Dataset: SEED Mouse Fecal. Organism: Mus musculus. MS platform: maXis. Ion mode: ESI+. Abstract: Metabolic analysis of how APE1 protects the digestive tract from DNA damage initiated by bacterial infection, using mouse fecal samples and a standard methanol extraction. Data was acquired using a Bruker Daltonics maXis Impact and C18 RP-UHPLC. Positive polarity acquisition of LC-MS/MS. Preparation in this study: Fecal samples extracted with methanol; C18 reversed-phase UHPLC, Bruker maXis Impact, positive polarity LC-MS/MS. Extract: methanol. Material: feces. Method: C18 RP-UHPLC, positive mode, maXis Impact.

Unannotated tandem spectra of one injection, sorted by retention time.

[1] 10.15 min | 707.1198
707.118:100 403.183:2 387.190:1 329.147:2 255.113:2 197.073:2 181.077:2 137.054:1 123.037:2 117.086:2

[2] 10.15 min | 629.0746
629.072:100 627.512:5 627.390:3 438.271:2 329.146:3 255.111:2 197.071:2 181.077:3 137.054:3 123.038:4

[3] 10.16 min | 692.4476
692.443:100 329.144:5 311.138:2 255.110:3 237.104:2 197.072:3 137.054:3 123.038:4 117.087:2 115.072:2

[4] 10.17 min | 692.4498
692.448:100 385.172:3 329.149:2 255.113:2 197.074:3 195.094:2 181.079:2 137.053:2 123.040:3 117.087:2

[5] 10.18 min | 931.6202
931.618:100 679.443:2 621.397:1 563.359:2 505.327:1 447.281:2 186.118:1 175.128:1 157.099:1 117.087:1

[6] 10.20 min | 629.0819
629.081:100 627.516:3 621.409:2 447.284:2 389.244:2 329.150:2 197.075:2 181.080:2 137.055:2 123.040:2

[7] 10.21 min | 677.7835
677.777:100 675.675:6 675.428:9 675.179:9 674.928:7 329.150:3 209.074:3 197.074:3 175.130:3 123.040:4

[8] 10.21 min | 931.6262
931.625:100 877.896:1 795.527:2 737.481:1 679.446:1 563.362:1 505.324:2 447.283:2 186.120:1 157.119:1

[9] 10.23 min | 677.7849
677.782:100 675.686:2 675.433:5 675.182:6 674.931:3 447.286:2 329.154:3 197.076:2 181.081:2 123.039:3

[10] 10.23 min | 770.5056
770.505:100 237.106:2 211.091:2 209.075:1 197.075:2 181.080:1 137.057:2 133.084:2 123.040:3 117.090:2

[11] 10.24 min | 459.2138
269.134:30 255.117:79 237.108:26 197.076:43 195.097:39 183.058:32 181.082:37 179.065:26 137.055:56 123.039:100

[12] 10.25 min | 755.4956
755.495:100 329.153:2 267.117:2 255.115:2 211.091:2 197.076:3 181.080:2 137.054:2 123.039:4 89.059:2

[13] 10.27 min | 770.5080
770.505:100 505.311:1 381.185:1 295.147:2 209.075:2 197.075:2 195.096:1 181.080:2 137.056:2 123.040:3

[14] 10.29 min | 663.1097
663.107:100 329.153:2 255.115:2 211.091:2 209.076:2 197.076:3 195.096:2 181.080:3 137.055:3 123.040:4

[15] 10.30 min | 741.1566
741.155:100 311.145:1 267.116:1 255.115:1 197.075:2 193.082:1 181.080:1 137.055:1 123.041:3 117.090:1

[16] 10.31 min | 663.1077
663.107:100 661.434:2 447.286:2 389.248:2 329.153:3 255.121:2 197.075:2 195.097:2 137.056:2 123.040:4

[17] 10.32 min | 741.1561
741.154:100 255.119:1 211.092:1 209.076:1 197.074:1 193.080:1 181.081:1 137.055:2 123.040:2 117.090:1

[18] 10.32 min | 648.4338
648.431:100 447.287:3 389.244:2 329.153:5 255.117:2 237.106:2 197.076:3 181.083:2 137.055:3 123.042:3

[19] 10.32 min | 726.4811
726.480:100 722.960:1 295.148:1 255.115:2 237.105:2 197.075:2 181.080:1 175.131:2 137.056:1 123.039:3

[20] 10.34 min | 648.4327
648.431:100 621.410:2 447.286:2 438.279:2 389.247:2 329.152:2 255.118:2 197.076:2 123.041:2 117.089:2

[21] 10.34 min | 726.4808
726.480:100 685.425:1 447.286:1 410.250:1 329.152:1 209.076:2 197.076:2 181.081:1 137.056:1 123.039:3

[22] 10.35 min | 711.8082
711.804:100 403.189:2 329.154:2 295.150:2 237.106:3 197.077:2 193.083:2 181.082:2 137.055:2 123.041:4

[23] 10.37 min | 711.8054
711.804:100 447.287:2 329.155:2 255.117:1 223.090:2 197.077:1 181.082:1 137.056:2 123.040:2 117.089:2

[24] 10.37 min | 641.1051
467.300:85 447.287:88 438.782:54 438.282:100 409.261:72 389.245:83 380.240:56 351.216:50 123.040:68 117.089:46

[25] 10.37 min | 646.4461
643.527:73 621.411:94 563.372:68 505.326:73 447.288:94 438.284:73 409.262:72 389.245:100 329.152:86 123.040:77

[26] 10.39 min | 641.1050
621.411:46 525.343:45 496.323:64 467.305:65 447.288:91 438.280:90 409.260:100 389.244:73 380.242:68 123.040:50

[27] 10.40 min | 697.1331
697.129:100 329.153:3 237.104:2 211.091:2 209.074:2 197.076:3 175.129:2 137.056:2 123.040:2 117.089:2

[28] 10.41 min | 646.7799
621.412:54 563.369:57 505.326:59 447.285:65 438.282:55 409.261:71 329.153:100 197.074:56 181.082:52 123.040:79

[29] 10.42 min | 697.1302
697.129:100 447.288:2 329.154:1 237.107:2 223.092:1 209.074:2 197.076:2 181.081:2 137.056:1 123.040:3

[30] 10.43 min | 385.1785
255.116:100 237.105:24 197.076:26 195.095:23 183.059:38 181.080:39 179.066:21 137.057:19 123.040:88 121.060:23

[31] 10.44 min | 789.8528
789.852:100 787.622:1 329.152:2 255.116:1 223.090:2 197.076:2 181.081:2 137.056:1 133.085:2 123.039:3

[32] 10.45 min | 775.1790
775.178:100 773.372:2 295.149:2 255.116:2 237.107:1 211.093:2 197.076:2 137.054:1 133.083:2 123.040:3

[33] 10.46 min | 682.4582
682.455:100 678.933:4 329.154:3 255.116:4 237.107:3 197.075:4 195.097:3 181.080:3 137.055:4 123.040:7

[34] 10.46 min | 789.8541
789.853:100 679.444:2 403.190:1 271.113:1 211.092:2 197.076:2 193.080:2 177.109:2 137.055:2 123.040:2

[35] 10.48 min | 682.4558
682.454:100 679.443:2 678.931:2 341.152:2 209.075:2 197.076:2 193.082:2 181.082:2 137.056:2 123.040:4

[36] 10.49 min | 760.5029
760.502:100 757.620:1 329.152:2 255.115:2 209.076:1 197.076:2 195.095:2 181.080:2 137.055:2 123.040:3

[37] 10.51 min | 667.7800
667.779:100 505.327:2 447.286:2 389.242:2 329.152:2 255.117:2 197.076:2 195.096:2 123.040:2 117.090:2

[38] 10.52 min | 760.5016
760.502:100 757.611:1 329.153:2 255.117:1 253.101:1 197.075:1 195.098:1 181.081:2 137.055:2 123.040:3

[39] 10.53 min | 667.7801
667.779:100 621.414:1 563.373:1 505.329:1 447.286:1 438.280:1 409.259:1 195.096:1 137.054:1 123.040:2

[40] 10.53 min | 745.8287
745.826:100 385.179:1 329.156:2 255.116:1 209.074:1 197.077:1 195.096:1 181.082:2 137.055:2 123.040:2

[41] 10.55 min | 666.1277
621.408:73 505.326:82 467.301:100 447.286:74 438.282:80 409.261:83 389.249:75 380.238:55 175.131:55 123.041:65

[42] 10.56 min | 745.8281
745.827:100 743.599:2 385.179:1 329.153:1 267.118:1 255.116:1 209.076:1 197.074:1 137.056:2 123.040:2

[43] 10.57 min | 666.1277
621.409:54 505.326:69 496.321:57 467.304:60 447.285:100 438.282:56 409.263:69 389.248:66 380.241:82 123.039:62

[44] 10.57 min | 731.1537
731.152:100 729.595:2 329.154:2 255.117:1 209.073:1 197.076:2 195.096:1 181.080:2 137.055:2 123.040:2

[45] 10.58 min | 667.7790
667.779:100 563.371:1 505.328:1 467.301:1 447.287:1 438.280:2 409.260:1 389.245:1 123.040:1 117.090:1

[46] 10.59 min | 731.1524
731.151:100 729.618:1 727.611:1 389.247:1 255.116:1 237.106:1 209.074:1 181.081:1 123.039:2 117.089:1

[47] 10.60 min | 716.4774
716.477:100 714.959:3 713.588:3 668.113:2 255.118:3 211.092:2 209.077:3 197.076:4 181.081:3 123.039:4

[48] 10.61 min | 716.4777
716.476:100 714.952:2 667.773:2 453.288:2 329.156:2 209.076:2 197.075:2 181.081:2 137.055:2 123.040:4

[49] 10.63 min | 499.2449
499.244:33 295.147:32 255.115:55 237.105:55 209.075:40 197.076:33 195.096:31 181.081:72 137.055:43 123.040:100

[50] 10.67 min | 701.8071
701.804:100 699.579:4 369.185:2 329.157:3 255.119:4 209.076:3 197.076:2 181.081:3 137.056:4 123.040:5

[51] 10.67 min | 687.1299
687.129:100 685.575:6 685.437:6 329.153:7 255.120:5 237.109:4 197.077:5 181.082:4 137.056:5 123.041:7

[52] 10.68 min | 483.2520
481.247:39 255.117:25 237.107:54 209.077:42 197.076:27 195.097:33 181.082:39 177.088:24 137.056:30 123.040:100

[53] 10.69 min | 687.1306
687.130:100 685.570:3 685.432:4 447.290:2 329.155:3 255.118:3 197.077:3 195.098:2 137.056:3 123.041:5

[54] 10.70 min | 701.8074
701.805:100 699.575:2 329.155:2 255.121:2 209.076:2 197.078:2 195.099:2 181.081:2 137.056:2 123.040:4

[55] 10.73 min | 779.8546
779.853:100 777.373:1 403.191:1 329.155:1 255.119:2 197.077:2 195.098:1 181.080:1 133.084:1 123.041:2

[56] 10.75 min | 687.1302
687.129:100 685.433:1 679.456:1 563.368:1 505.328:1 467.304:1 447.290:2 438.284:2 409.263:2 329.152:1

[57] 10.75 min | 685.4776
679.452:94 505.332:74 467.304:70 447.290:75 438.283:96 409.263:100 389.247:70 380.244:71 329.154:76 123.040:90

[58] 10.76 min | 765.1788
765.177:100 526.338:1 403.191:1 387.199:1 385.183:1 329.154:1 197.077:1 181.083:1 137.055:1 123.040:2

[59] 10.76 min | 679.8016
525.347:62 505.333:54 496.325:84 467.307:90 447.288:68 438.786:54 438.285:94 409.263:100 389.249:56 380.241:61

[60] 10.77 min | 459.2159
457.336:31 269.131:30 255.117:58 197.078:34 195.098:29 183.061:38 181.082:53 165.049:30 137.056:33 123.040:100
